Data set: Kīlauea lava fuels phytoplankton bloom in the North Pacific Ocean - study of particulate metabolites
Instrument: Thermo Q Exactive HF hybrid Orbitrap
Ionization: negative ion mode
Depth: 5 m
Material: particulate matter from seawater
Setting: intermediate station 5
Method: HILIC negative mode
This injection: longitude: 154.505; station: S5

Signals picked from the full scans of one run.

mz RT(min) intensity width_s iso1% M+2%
165.0186 0.08 2.8e5 6 - -
100.0393 0.08 2.8e5 8 - -
114.0185 0.08 2.7e5 4 - -
94.0287 0.08 2.5e5 5 - -
101.0233 0.08 2.4e5 9 - -
115.0026 0.08 2.3e5 10 - -
99.0076 0.08 2.2e5 5 - -
185.0825 0.08 1.9e5 4 - -
115.0390 0.08 1.8e5 16 - -
100.0029 0.08 1.6e5 5 - -
98.9547 0.08 1.5e5 5 - -
125.0233 0.08 1.4e5 4 - -
137.0234 0.08 1.3e5 5 - -
112.9845 0.08 1.3e5 5 - -
122.0237 0.08 1.1e5 4 - -
140.0457 0.08 1.0e5 6 - -
112.0030 0.08 7.7e4 4 - -
141.0186 0.08 7.7e4 5 - -
126.0302 0.08 7.1e4 6 - -
164.0825 0.08 6.8e4 4 - -
84.9500 0.12 1.2e5 4 - -
292.8371 0.15 3.4e5 5 - -
328.0169 0.15 2.7e5 7 - -
318.7778 0.15 2.1e5 3 - -
121.0285 0.15 1.8e5 14 - -
196.8850 0.15 1.7e5 8 - -
98.0236 0.15 1.6e5 13 - -
148.1123 0.15 1.3e5 26 - -
138.9096 0.15 8.0e4 7 - -
135.0350 0.15 6.5e4 7 - -
228.0700 0.17 2.9e5 46 - -
61.0160 0.17 1.6e5 7 - -
60.9665 0.17 1.3e5 23 - -
427.9426 0.17 1.3e5 6 - -
60.9744 0.17 9.4e4 11 - -
276.8207 0.17 8.6e4 4 - -
112.9982 0.19 2.8e5 20 - -
92.0494 0.19 2.1e5 21 - -
244.0205 0.19 2.0e5 8 - -
372.8090 0.19 1.9e5 5 - -
